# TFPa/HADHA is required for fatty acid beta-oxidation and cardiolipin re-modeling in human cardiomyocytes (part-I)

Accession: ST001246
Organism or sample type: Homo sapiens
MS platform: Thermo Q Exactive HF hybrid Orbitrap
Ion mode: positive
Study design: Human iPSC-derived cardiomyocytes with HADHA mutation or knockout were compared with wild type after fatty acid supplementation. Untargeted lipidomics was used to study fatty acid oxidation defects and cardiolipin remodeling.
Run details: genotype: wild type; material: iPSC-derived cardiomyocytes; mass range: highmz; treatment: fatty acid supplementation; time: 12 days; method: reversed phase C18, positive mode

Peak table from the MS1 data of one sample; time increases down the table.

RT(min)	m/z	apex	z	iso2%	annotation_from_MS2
5.51	1534.1781	4.3e5	1	-
5.52	1554.1690	4.3e6	1	-
5.52	1568.1662	1.2e6	1	-
5.52	1550.1803	8.3e5	-	-
5.53	1572.1953	8.9e7	1	50
5.53	1580.1969	1.2e7	1	54
5.53	1594.1770	4.0e6	1	-
5.53	1513.1394	3.8e6	1	18
5.53	1600.2214	3.7e6	1	-
5.53	1478.1156	1.3e6	1	45
5.53	1572.4261	8.1e5	1	55
5.53	1583.6887	5.2e5	2	-
5.53	1201.3795	4.9e5	2	-
5.53	1594.6739	4.4e5	1	79
5.53	1611.1365	3.7e5	-	-
5.56	1504.1335	8.1e6	1	46
5.56	1526.1158	2.1e6	1	-
5.56	1283.8210	5.1e5	1	31
5.56	1444.0762	4.8e5	1	49
5.57	1436.0655	1.6e6	1	44
5.57	1607.2165	9.5e5	1	-
5.57	1458.0505	4.5e5	1	44
5.57	1305.8010	5.3e5	1	35
5.58	1576.1214	1.5e6	-	-
5.59	1487.0978	1.2e7	1	-
5.59	1554.1468	1.1e7	1	48
5.61	1436.1399	1.9e6	1	42
5.61	1506.0838	1.8e6	1	-
5.61	1558.5852	4.5e5	1	32
5.62	1536.1012	1.2e8	1	49
5.62	1580.1639	2.8e6	1	41
5.62	1494.0878	2.1e6	1	63
5.62	1588.1632	1.1e6	1	52
5.62	1536.3265	8.4e5	1	50
5.62	1608.1147	5.9e5	1	88
5.62	1532.0947	4.7e5	1	-
5.63	1512.1036	3.1e7	1	45
5.63	1558.0849	9.0e6	1	54
5.63	1562.1148	8.1e6	1	-
5.63	1565.1740	3.8e6	-	-
5.63	1528.1329	3.8e6	1	68
5.63	1489.1142	3.4e6	-	-
5.63	1520.1030	3.0e6	1	47
5.63	1584.1112	1.4e6	1	65
5.63	1942.3591	7.8e5	2	-
5.63	1502.1141	6.0e5	1	-
5.63	1567.1813	5.8e5	1	-
5.63	1542.1290	4.4e5	-	-
5.63	1907.3714	4.3e5	2	-
5.64	1534.0900	2.4e6	1	-
5.64	1335.8510	8.1e5	1	33
5.64	1918.3652	4.6e5	2	-
5.64	1580.0670	3.8e5	1	85
5.65	1357.8336	1.2e6	1	36
5.67	1488.1542	4.1e6	-	-
5.67	1530.1862	9.4e5	-	-
5.67	1511.1177	8.4e5	-	-
5.67	1507.1925	5.3e5	1	-
5.68	1464.1714	6.1e6	1	44
5.68	1440.1731	3.0e6	1	36
5.68	1285.8119	1.8e6	1	32
5.68	1563.1556	6.5e5	-	-
5.68	1245.8190	6.4e5	1	29
5.68	1554.1849	5.3e5	1	-
5.68	1480.1707	5.2e5	1	40
5.69	1263.8303	6.3e6	1	31	C65H119N2O21+
5.69	1556.1952	3.9e6	1	-
5.69	1532.2007	3.6e6	1	41
5.69	1514.1871	3.0e6	1	57
5.69	1538.1816	2.7e6	1	-
5.69	1606.2149	2.0e6	1	61
5.69	1588.1938	9.0e5	1	-
5.69	1259.7967	4.4e5	-	-
5.71	1472.1427	4.7e6	1	46
5.71	1237.8142	1.7e6	1	29	C63H117N2O21+
5.72	1546.1575	3.7e6	1	57
5.72	1488.1049	1.4e6	1	-
5.72	1624.2260	1.3e6	1	58
5.72	1518.0927	8.7e5	1	-
5.73	1496.1083	9.0e6	1	-
5.73	1564.1679	7.3e6	1	50
5.73	1540.2055	2.4e6	1	-
5.73	1520.1045	2.0e6	1	-
5.73	1467.1922	1.7e6	1	16
5.73	1572.1852	5.3e5	1	-
5.73	1470.1001	4.5e5	1	-
5.73	1989.3650	4.3e5	1	76
5.73	1504.1102	2.1e7	1	46
5.73	1498.1601	1.0e7	1	46
5.73	1558.2138	4.0e6	1	43
5.73	1522.1456	2.8e6	1	-
5.73	1491.1664	1.8e6	-	-
5.73	1478.0936	1.7e6	1	40
5.73	1587.1429	9.4e5	1	-
5.73	1583.2183	8.6e5	1	-
5.73	1542.1038	6.1e5	1	-
5.74	1526.0835	1.3e6	1	93
5.75	1492.2068	4.9e6	1	45
5.75	1594.1417	2.5e6	1	51
5.75	1517.2095	1.4e6	1	-
